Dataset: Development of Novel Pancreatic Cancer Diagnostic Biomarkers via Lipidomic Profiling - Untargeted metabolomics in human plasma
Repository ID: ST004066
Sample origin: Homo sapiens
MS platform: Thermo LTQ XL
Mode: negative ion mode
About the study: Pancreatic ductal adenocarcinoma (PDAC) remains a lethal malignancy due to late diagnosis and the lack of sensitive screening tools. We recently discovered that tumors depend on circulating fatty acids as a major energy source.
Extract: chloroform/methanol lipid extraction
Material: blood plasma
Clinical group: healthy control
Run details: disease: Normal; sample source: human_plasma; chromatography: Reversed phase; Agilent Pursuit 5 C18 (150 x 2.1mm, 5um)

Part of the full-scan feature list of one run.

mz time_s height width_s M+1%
105.0 201 1.4e5 20 -
405.2 201 1.4e5 7 -
170.9 201 1.2e5 19 -
238.9 201 1.1e5 22 -
295.2 203 9.6e4 5 -
164.9 203 5.0e4 6 -
241.2 203 1.3e5 6 -
293.2 203 1.1e5 6 -
250.1 206 9.3e5 6 15
343.2 208 1.2e5 13 -
323.2 212 6.2e5 5 -
313.1 212 2.7e5 5 -
277.2 212 1.6e5 5 -
315.1 212 9.4e4 5 -
242.9 212 7.1e4 20 -
297.2 213 1.1e5 8 -
267.2 213 7.7e4 3 -
339.2 215 3.3e5 9 21
249.0 217 2.0e5 33 -
316.9 217 8.5e4 20 -
130.0 219 4.1e4 5 -
243.2 220 1.1e5 8 -
257.2 222 7.0e4 31 -
145.1 222 3.8e4 3 -
512.3 223 4.6e5 5 25
586.3 223 2.4e5 5 30
169.0 223 5.4e4 18 -
187.1 223 4.6e4 15 -
319.2 226 1.8e5 4 -
317.2 229 6.7e4 3 -
473.3 230 1.4e6 5 28
538.3 230 7.0e5 5 25
378.2 230 1.1e5 5 -
269.2 230 8.0e4 7 -
528.3 230 7.7e4 4 -
297.2 233 8.3e4 10 -
341.2 234 2.6e5 4 24
173.1 234 8.9e4 50 -
249.1 236 1.5e5 5 -
612.3 238 3.1e5 5 35
